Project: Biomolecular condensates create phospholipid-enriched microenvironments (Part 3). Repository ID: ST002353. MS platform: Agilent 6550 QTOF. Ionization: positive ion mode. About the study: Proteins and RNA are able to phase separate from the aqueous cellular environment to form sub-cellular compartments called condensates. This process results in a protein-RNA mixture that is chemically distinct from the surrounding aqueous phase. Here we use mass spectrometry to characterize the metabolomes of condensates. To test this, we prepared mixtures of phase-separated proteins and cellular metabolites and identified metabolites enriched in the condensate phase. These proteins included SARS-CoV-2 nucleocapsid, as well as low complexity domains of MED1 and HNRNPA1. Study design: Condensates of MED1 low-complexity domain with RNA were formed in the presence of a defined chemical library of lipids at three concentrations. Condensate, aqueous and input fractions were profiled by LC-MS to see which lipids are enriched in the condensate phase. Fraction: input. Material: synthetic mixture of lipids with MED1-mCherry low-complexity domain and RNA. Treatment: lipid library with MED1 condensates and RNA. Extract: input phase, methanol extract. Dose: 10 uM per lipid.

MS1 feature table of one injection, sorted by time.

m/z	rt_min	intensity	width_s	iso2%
542.296	1.41	4.5e4	6	-
543.343	1.41	3.3e4	6	-
518.263	1.41	3.2e4	8	-
1093.424	1.41	2.6e4	5	-
592.297	1.41	2.6e4	4	-
409.281	1.41	2.5e4	14	-
632.328	1.41	2.0e4	4	-
574.285	1.41	1.8e4	4	-
341.196	1.42	3.9e4	19	-
703.708	1.42	2.6e4	5	-
254.212	1.44	2.9e4	8	-
448.199	1.44	2.2e4	10	-
407.302	1.44	2.1e4	9	-
578.316	1.44	1.7e4	14	-
321.316	1.45	4.5e4	17	-
419.283	1.45	4.1e4	10	-
191.143	1.45	3.6e4	7	-
173.133	1.45	3.0e4	7	-
673.661	1.45	3.0e4	7	-
764.351	1.45	2.7e4	7	-
438.215	1.45	1.7e4	13	-
647.645	1.47	3.2e4	6	-
312.326	1.47	2.7e4	8	-
638.269	1.47	2.2e4	5	-
506.294	1.47	2.1e4	10	-
640.367	1.47	1.9e4	6	-
282.280	1.49	1.6e4	7	-
367.204	1.50	3.4e4	11	-
271.081	1.50	2.8e4	9	-
508.311	1.52	3.9e4	10	-
434.251	1.52	3.1e4	11	-
390.200	1.52	2.8e4	6	-
450.214	1.52	2.4e4	11	-
790.380	1.52	2.3e4	5	-
162.129	1.52	2.2e4	9	-
566.349	1.52	1.5e4	6	-
249.112	1.52	1.5e4	30	-
263.092	1.52	1.3e4	5	-
409.164	1.54	4.7e4	12	-
466.265	1.54	4.2e4	8	-
